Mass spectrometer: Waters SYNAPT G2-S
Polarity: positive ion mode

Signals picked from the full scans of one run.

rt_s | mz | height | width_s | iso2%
375 | 101.943 | 9.6e1 | 5 | -
375 | 272.881 | 9.1e1 | 5 | -
375 | 90.970 | 8.5e1 | 5 | -
375 | 192.947 | 1.6e2 | 5 | -
375 | 135.074 | 1.3e2 | 9 | -
375 | 126.980 | 1.3e2 | 4 | -
376 | 214.138 | 2.5e2 | 9 | -
376 | 140.063 | 2.2e2 | 4 | -
376 | 201.106 | 1.3e2 | 2 | -
377 | 173.074 | 4.4e2 | 6 | -
377 | 114.960 | 2.1e2 | 4 | -
377 | 261.127 | 1.4e2 | 7 | -
377 | 101.943 | 9.6e1 | 5 | -
377 | 161.091 | 1.4e2 | 6 | -
377 | 284.237 | 1.3e2 | 6 | -
378 | 413.273 | 1.5e2 | 8 | -
378 | 192.145 | 1.4e2 | 11 | -
378 | 145.030 | 9.9e1 | 3 | -
378 | 275.147 | 2.1e2 | 6 | -
378 | 174.123 | 1.1e2 | 6 | -
378 | 423.230 | 9.6e1 | 4 | -
379 | 97.955 | 1.9e2 | 6 | -
379 | 137.961 | 1.8e2 | 4 | -
379 | 131.944 | 1.5e2 | 5 | -
379 | 110.002 | 1.1e2 | 8 | -
379 | 95.967 | 1.0e2 | 5 | -
379 | 192.156 | 4.1e2 | 12 | -
379 | 245.135 | 3.1e2 | 6 | -
379 | 157.999 | 1.5e2 | 4 | -
379 | 92.958 | 1.2e2 | 3 | -
379 | 349.189 | 1.1e2 | 4 | -
379 | 258.886 | 9.0e1 | 8 | -
380 | 101.934 | 1.1e2 | 6 | -
380 | 166.953 | 1.1e2 | 7 | -
380 | 208.941 | 2.0e2 | 7 | -
380 | 140.962 | 1.4e2 | 13 | -
380 | 184.989 | 1.2e2 | 13 | -
380 | 118.059 | 9.3e1 | 4 | -
382 | 99.963 | 2.6e2 | 5 | -
382 | 142.961 | 2.5e2 | 8 | -
382 | 172.972 | 2.0e2 | 15 | -
382 | 163.033 | 1.4e2 | 8 | -
382 | 245.131 | 1.2e2 | 4 | -
383 | 312.327 | 1.5e2 | 7 | -
383 | 201.883 | 1.3e2 | 6 | -
383 | 192.935 | 1.2e2 | 4 | -
383 | 109.962 | 1.2e2 | 9 | -
383 | 259.113 | 1.0e2 | 6 | -
384 | 214.111 | 3.2e2 | 2 | -
384 | 197.126 | 1.8e2 | 4 | -
384 | 365.164 | 8.5e1 | 4 | -
384 | 172.129 | 1.8e2 | 12 | -
384 | 138.960 | 1.6e2 | 4 | -
384 | 92.960 | 1.5e2 | 16 | -
384 | 170.114 | 1.1e2 | 5 | -
384 | 286.923 | 9.3e1 | 7 | -
385 | 140.064 | 1.7e2 | 7 | -
385 | 275.081 | 1.4e2 | 6 | -
385 | 140.988 | 9.7e1 | 4 | -
385 | 141.978 | 3.0e2 | 5 | -
385 | 194.116 | 2.7e2 | 7 | -
385 | 127.973 | 2.0e2 | 17 | -
385 | 126.968 | 1.2e2 | 5 | -
385 | 231.096 | 9.6e1 | 4 | -
385 | 309.187 | 9.4e1 | 4 | -
385 | 140.955 | 8.6e1 | 5 | -
385 | 284.241 | 1.3e2 | 4 | -
385 | 467.255 | 1.3e2 | 3 | -
386 | 181.105 | 1.4e2 | 4 | -
386 | 145.029 | 1.3e2 | 8 | -
386 | 200.142 | 4.1e2 | 3 | -
386 | 192.152 | 1.9e2 | 3 | -
386 | 218.108 | 1.1e2 | 4 | -
387 | 209.926 | 2.2e2 | 4 | -
387 | 103.949 | 1.6e2 | 4 | -
387 | 144.076 | 1.4e2 | 7 | -
387 | 187.122 | 1.4e2 | 7 | -
387 | 233.068 | 1.3e2 | 18 | -
387 | 154.974 | 1.2e2 | 6 | -
387 | 111.038 | 1.2e2 | 6 | -
387 | 223.092 | 1.2e2 | 5 | -
387 | 124.950 | 1.2e2 | 13 | -
387 | 143.954 | 9.7e1 | 8 | -
388 | 114.961 | 2.4e2 | 14 | -
388 | 133.079 | 1.0e2 | 10 | -
388 | 409.191 | 3.2e2 | 4 | -
388 | 167.913 | 1.7e2 | 9 | -
388 | 416.290 | 1.5e2 | 9 | -
388 | 140.963 | 1.2e2 | 6 | -
389 | 388.260 | 4.1e2 | 5 | -
389 | 161.007 | 3.5e2 | 10 | -
389 | 182.956 | 2.6e2 | 8 | -
389 | 413.275 | 2.3e2 | 6 | -
389 | 416.296 | 2.2e2 | 5 | -
389 | 114.965 | 1.9e2 | 3 | -
389 | 166.954 | 1.5e2 | 16 | -
389 | 179.987 | 1.1e2 | 5 | -
390 | 214.915 | 3.6e2 | 5 | -
390 | 102.007 | 2.5e2 | 14 | -
390 | 225.107 | 1.3e2 | 8 | -
390 | 177.942 | 1.0e2 | 11 | -
390 | 305.159 | 9.9e1 | 4 | -
391 | 171.095 | 3.8e2 | 15 | -
391 | 257.098 | 3.6e2 | 9 | -
391 | 155.065 | 1.9e2 | 8 | -
391 | 158.956 | 1.8e2 | 6 | -
391 | 152.975 | 1.5e2 | 5 | -
391 | 131.945 | 1.2e2 | 13 | -
391 | 174.180 | 3.9e2 | 7 | -
391 | 111.962 | 2.3e2 | 12 | -
391 | 279.867 | 1.5e2 | 17 | -
391 | 140.958 | 1.3e2 | 6 | -
391 | 173.045 | 1.1e2 | 4 | -
392 | 191.937 | 3.8e2 | 6 | -
392 | 208.940 | 2.2e2 | 10 | -
392 | 174.144 | 2.2e2 | 11 | -
392 | 207.982 | 1.6e2 | 10 | -
392 | 429.243 | 1.3e2 | 7 | -
393 | 118.080 | 1.8e2 | 12 | -
393 | 214.140 | 1.7e2 | 5 | -
393 | 151.916 | 1.6e2 | 12 | -
393 | 239.087 | 1.4e2 | 9 | -
393 | 140.063 | 1.3e2 | 7 | -
393 | 136.925 | 1.3e2 | 11 | -
395 | 126.966 | 3.9e2 | 7 | -
395 | 200.144 | 3.1e2 | 9 | -
395 | 236.937 | 2.4e2 | 13 | -
395 | 258.884 | 1.5e2 | 9 | -
395 | 241.883 | 1.4e2 | 7 | -
395 | 97.984 | 1.3e2 | 9 | -
396 | 181.983 | 1.8e2 | 6 | -
396 | 172.129 | 1.3e2 | 13 | -
396 | 161.093 | 1.2e2 | 8 | -
397 | 130.961 | 2.6e2 | 16 | -
397 | 201.883 | 1.6e2 | 5 | -
397 | 95.967 | 1.5e2 | 17 | -
397 | 118.059 | 1.2e2 | 5 | -
398 | 138.984 | 2.8e2 | 4 | -
398 | 137.959 | 2.4e2 | 19 | -
398 | 209.927 | 2.3e2 | 8 | -
398 | 192.938 | 1.5e2 | 11 | -
398 | 187.122 | 1.5e2 | 29 | -
398 | 140.993 | 1.4e2 | 10 | -
398 | 197.124 | 1.1e2 | 10 | -
398 | 97.954 | 9.8e1 | 14 | -
398 | 273.129 | 9.3e1 | 7 | -
399 | 149.018 | 3.2e2 | 11 | -
399 | 163.034 | 1.2e2 | 15 | -
399 | 284.236 | 2.4e2 | 4 | -
399 | 161.008 | 2.2e2 | 15 | -
399 | 182.959 | 1.9e2 | 17 | -
399 | 214.140 | 1.9e2 | 4 | -
399 | 317.052 | 1.8e2 | 7 | -
399 | 231.087 | 1.7e2 | 13 | -
399 | 145.030 | 1.6e2 | 7 | -
399 | 229.105 | 1.3e2 | 5 | -
399 | 179.061 | 1.1e2 | 5 | -
400 | 199.148 | 3.5e2 | 12 | -
400 | 116.970 | 2.6e2 | 4 | -
401 | 110.002 | 1.3e2 | 13 | -
401 | 218.926 | 9.8e1 | 14 | -
402 | 130.960 | 3.7e2 | 33 | -
402 | 157.999 | 1.9e2 | 4 | -
402 | 182.186 | 1.7e2 | 6 | -
402 | 219.049 | 1.6e2 | 7 | -
403 | 82.007 | 1.2e2 | 7 | -
403 | 156.039 | 4.4e2 | 5 | -
403 | 415.266 | 3.4e2 | 7 | -
403 | 307.864 | 9.0e1 | 8 | -
404 | 114.085 | 1.2e2 | 22 | -
405 | 183.109 | 2.7e2 | 16 | -
405 | 453.223 | 2.2e2 | 5 | -
405 | 460.329 | 1.9e2 | 6 | -
405 | 229.139 | 1.6e2 | 21 | -
405 | 101.933 | 1.1e2 | 12 | -
405 | 138.962 | 8.6e1 | 9 | -
408 | 102.007 | 4.2e2 | 8 | -
408 | 104.002 | 3.8e2 | 27 | -
408 | 194.114 | 2.9e2 | 7 | -
408 | 209.924 | 2.4e2 | 11 | -
408 | 261.130 | 1.4e2 | 10 | -
408 | 227.087 | 1.3e2 | 11 | -
409 | 429.254 | 2.9e2 | 2 | -
409 | 258.887 | 2.0e2 | 6 | -
410 | 156.038 | 2.9e2 | 6 | -
410 | 151.917 | 2.5e2 | 4 | -
410 | 144.977 | 1.4e2 | 16 | -
410 | 251.122 | 1.2e2 | 12 | -
410 | 93.968 | 1.2e2 | 11 | -
410 | 181.927 | 2.1e2 | 7 | -
411 | 99.963 | 1.5e2 | 11 | -
411 | 201.882 | 1.4e2 | 4 | -
411 | 118.059 | 1.3e2 | 4 | -
411 | 305.159 | 9.7e1 | 11 | -
411 | 184.882 | 9.5e1 | 4 | -
412 | 135.986 | 2.0e2 | 19 | -
412 | 140.064 | 1.4e2 | 9 | -
412 | 281.102 | 1.1e2 | 5 | -
413 | 236.166 | 1.8e2 | 3 | -
413 | 115.958 | 1.6e2 | 12 | -
413 | 181.105 | 1.6e2 | 11 | -
414 | 172.972 | 2.3e2 | 17 | -
414 | 145.029 | 2.2e2 | 5 | -
414 | 111.963 | 1.9e2 | 6 | -
414 | 261.132 | 1.5e2 | 2 | -
414 | 135.075 | 1.5e2 | 18 | -
414 | 187.091 | 9.7e1 | 6 | -
414 | 91.048 | 8.5e1 | 7 | -
414 | 307.866 | 1.8e2 | 3 | -
414 | 218.924 | 1.6e2 | 5 | -
414 | 201.886 | 1.1e2 | 3 | -
414 | 134.937 | 8.8e1 | 4 | -
415 | 171.144 | 3.3e2 | 10 | -
415 | 174.144 | 2.0e2 | 11 | -
415 | 163.035 | 1.5e2 | 9 | -
415 | 284.235 | 1.2e2 | 7 | -
415 | 167.913 | 8.7e1 | 7 | -
415 | 231.119 | 2.1e2 | 4 | -
415 | 114.959 | 2.0e2 | 8 | -
415 | 225.108 | 2.0e2 | 5 | -
415 | 172.974 | 1.4e2 | 7 | -
415 | 109.963 | 1.3e2 | 17 | -
416 | 114.964 | 1.7e2 | 8 | -
416 | 204.113 | 1.3e2 | 5 | -
416 | 239.087 | 9.5e1 | 11 | -
416 | 413.275 | 3.6e2 | 4 | -
416 | 429.247 | 2.4e2 | 6 | -
416 | 229.103 | 1.9e2 | 11 | -
416 | 131.924 | 1.4e2 | 17 | -
416 | 166.954 | 1.4e2 | 6 | -
417 | 245.133 | 3.9e2 | 7 | -
417 | 103.949 | 1.4e2 | 17 | -
417 | 156.958 | 1.3e2 | 7 | -
417 | 245.136 | 4.2e2 | 10 | -
417 | 200.142 | 3.5e2 | 26 | -
417 | 158.091 | 3.4e2 | 6 | -
417 | 90.970 | 1.2e2 | 12 | -
417 | 136.926 | 1.1e2 | 3 | -
418 | 118.080 | 1.9e2 | 7 | -
418 | 504.346 | 1.7e2 | 5 | -
418 | 218.926 | 1.5e2 | 15 | -
418 | 144.075 | 1.4e2 | 9 | -
418 | 161.092 | 1.4e2 | 14 | -
418 | 184.990 | 9.2e1 | 5 | -
420 | 413.272 | 2.9e2 | 5 | -
420 | 87.998 | 2.3e2 | 5 | -
420 | 101.958 | 1.1e2 | 5 | -
420 | 268.907 | 1.1e2 | 7 | -
420 | 140.962 | 1.1e2 | 5 | -
421 | 229.140 | 2.0e2 | 9 | -
421 | 130.059 | 1.5e2 | 5 | -
421 | 135.074 | 1.4e2 | 5 | -
421 | 177.124 | 1.3e2 | 8 | -
421 | 199.091 | 4.4e2 | 16 | -
421 | 334.225 | 3.5e2 | 3 | -
421 | 150.123 | 2.0e2 | 10 | -
421 | 317.052 | 1.1e2 | 5 | -
422 | 155.065 | 8.7e1 | 4 | -
422 | 293.109 | 1.8e2 | 5 | -
422 | 140.954 | 1.3e2 | 3 | -
422 | 201.884 | 1.3e2 | 10 | -
423 | 102.007 | 4.0e2 | 3 | -
423 | 191.938 | 3.3e2 | 3 | -
423 | 194.118 | 1.7e2 | 3 | -
423 | 312.329 | 1.7e2 | 6 | -
423 | 231.116 | 1.5e2 | 5 | -
424 | 259.151 | 3.3e2 | 13 | -
424 | 130.003 | 1.7e2 | 13 | -
424 | 236.938 | 1.6e2 | 7 | -
424 | 171.094 | 1.4e2 | 4 | -
424 | 156.076 | 1.3e2 | 7 | -
425 | 95.965 | 1.1e2 | 5 | -
425 | 114.959 | 3.4e2 | 2 | -
426 | 235.046 | 1.4e2 | 2 | -
426 | 167.912 | 1.2e2 | 15 | -
426 | 166.954 | 1.0e2 | 7 | -
426 | 161.008 | 3.6e2 | 21 | -
426 | 192.158 | 3.5e2 | 8 | -
426 | 541.277 | 2.8e2 | 5 | -
426 | 136.916 | 1.2e2 | 5 | -
426 | 179.060 | 1.1e2 | 7 | -
427 | 213.107 | 4.5e2 | 4 | -
427 | 181.929 | 2.8e2 | 18 | -
427 | 548.379 | 2.1e2 | 4 | -
427 | 101.933 | 2.0e2 | 4 | -
427 | 284.297 | 1.1e2 | 7 | -
427 | 124.950 | 1.1e2 | 9 | -
427 | 258.885 | 8.5e1 | 4 | -
427 | 301.077 | 4.4e2 | 13 | -
427 | 271.115 | 2.4e2 | 4 | -
427 | 158.091 | 2.4e2 | 3 | -
427 | 279.863 | 1.8e2 | 7 | -
427 | 181.104 | 1.5e2 | 11 | -
427 | 122.054 | 1.4e2 | 5 | -
427 | 140.958 | 1.0e2 | 6 | -
428 | 194.114 | 4.1e2 | 5 | -
428 | 231.120 | 2.1e2 | 8 | -
428 | 109.962 | 1.9e2 | 4 | -
428 | 197.125 | 1.9e2 | 8 | -
428 | 124.080 | 1.5e2 | 4 | -
428 | 90.970 | 1.3e2 | 7 | -
429 | 103.949 | 2.4e2 | 8 | -
429 | 114.085 | 1.6e2 | 9 | -
429 | 236.936 | 1.3e2 | 13 | -
429 | 247.891 | 1.2e2 | 9 | -
429 | 208.941 | 1.9e2 | 12 | -
429 | 541.283 | 1.7e2 | 2 | -
429 | 184.882 | 1.3e2 | 6 | -
429 | 97.985 | 1.3e2 | 8 | -
429 | 131.998 | 1.1e2 | 7 | -
430 | 429.250 | 2.3e2 | 17 | -
430 | 229.103 | 1.1e2 | 9 | -
431 | 172.107 | 2.0e2 | 6 | -
431 | 223.093 | 1.1e2 | 7 | -
433 | 142.963 | 2.8e2 | 10 | -
433 | 131.945 | 2.3e2 | 12 | -
433 | 172.973 | 1.4e2 | 8 | -
433 | 92.960 | 1.2e2 | 5 | -
434 | 277.099 | 1.6e2 | 8 | -
434 | 222.957 | 1.3e2 | 20 | -
434 | 547.350 | 4.4e2 | 3 | -
434 | 201.886 | 1.1e2 | 6 | -
434 | 225.107 | 1.1e2 | 5 | -
435 | 173.075 | 3.6e2 | 10 | -
435 | 192.945 | 2.5e2 | 40 | -
435 | 182.958 | 2.5e2 | 19 | -
435 | 137.038 | 2.0e2 | 8 | -
435 | 585.308 | 1.9e2 | 3 | -
435 | 192.939 | 1.4e2 | 10 | -
436 | 214.916 | 4.0e2 | 9 | -
436 | 166.956 | 1.5e2 | 8 | -
436 | 140.954 | 1.2e2 | 8 | -
436 | 164.139 | 1.1e2 | 8 | -
436 | 156.037 | 2.5e2 | 14 | -
436 | 284.237 | 1.9e2 | 13 | -
436 | 216.128 | 1.7e2 | 14 | -
436 | 318.231 | 1.4e2 | 5 | -
437 | 157.082 | 2.3e2 | 4 | -
437 | 158.957 | 2.1e2 | 20 | -
437 | 182.959 | 1.6e2 | 5 | -
437 | 156.956 | 1.1e2 | 5 | -
438 | 190.930 | 3.4e2 | 12 | -
438 | 207.984 | 1.2e2 | 7 | -
438 | 195.119 | 1.0e2 | 10 | -
438 | 112.950 | 3.2e2 | 9 | -
438 | 229.140 | 3.0e2 | 10 | -
438 | 229.102 | 1.9e2 | 6 | -
438 | 157.998 | 1.4e2 | 15 | -
438 | 95.966 | 1.0e2 | 5 | -
439 | 200.141 | 3.4e2 | 7 | -
439 | 268.911 | 2.7e2 | 4 | -
439 | 181.106 | 1.3e2 | 11 | -
439 | 231.096 | 1.2e2 | 5 | -
439 | 170.973 | 1.2e2 | 5 | -
440 | 125.982 | 2.5e2 | 13 | -
440 | 170.092 | 2.3e2 | 47 | -
440 | 172.107 | 1.3e2 | 11 | -
440 | 152.975 | 9.2e1 | 7 | -
441 | 174.146 | 3.0e2 | 5 | -
441 | 140.963 | 1.3e2 | 7 | -
441 | 117.929 | 1.1e2 | 17 | -
441 | 280.871 | 1.1e2 | 4 | -
441 | 613.363 | 2.5e2 | 5 | -
441 | 179.059 | 1.6e2 | 11 | -
441 | 109.963 | 1.2e2 | 5 | -
442 | 213.041 | 2.1e2 | 4 | -
442 | 229.013 | 2.0e2 | 5 | -
442 | 261.130 | 1.6e2 | 16 | -
442 | 124.949 | 1.4e2 | 11 | -
443 | 200.144 | 2.7e2 | 5 | -
443 | 184.108 | 2.6e2 | 4 | -
443 | 76.998 | 1.1e2 | 8 | -
443 | 223.905 | 8.9e1 | 6 | -
444 | 289.162 | 3.9e2 | 7 | -
444 | 118.080 | 2.2e2 | 11 | -
446 | 172.128 | 2.4e2 | 5 | -
446 | 140.063 | 2.2e2 | 5 | -
446 | 149.018 | 2.2e2 | 25 | -
446 | 122.054 | 2.1e2 | 6 | -
446 | 140.991 | 2.0e2 | 13 | -
446 | 191.142 | 1.9e2 | 5 | -
446 | 307.861 | 1.8e2 | 31 | -
446 | 144.075 | 1.6e2 | 7 | -
446 | 247.892 | 1.6e2 | 8 | -
446 | 652.437 | 3.6e2 | 5 | -
446 | 301.079 | 3.3e2 | 7 | -
446 | 118.060 | 1.5e2 | 8 | -
446 | 227.125 | 1.3e2 | 8 | -
447 | 289.166 | 3.0e2 | 9 | -
447 | 277.098 | 2.2e2 | 2 | -
447 | 135.075 | 1.6e2 | 9 | -
447 | 233.076 | 1.2e2 | 4 | -
448 | 255.120 | 2.4e2 | 7 | -
448 | 143.101 | 2.1e2 | 9 | -
448 | 158.092 | 1.7e2 | 32 | -
448 | 131.924 | 1.3e2 | 11 | -
449 | 133.080 | 1.6e2 | 12 | -
449 | 147.038 | 1.5e2 | 5 | -
449 | 243.120 | 2.5e2 | 3 | -
449 | 172.974 | 1.9e2 | 7 | -
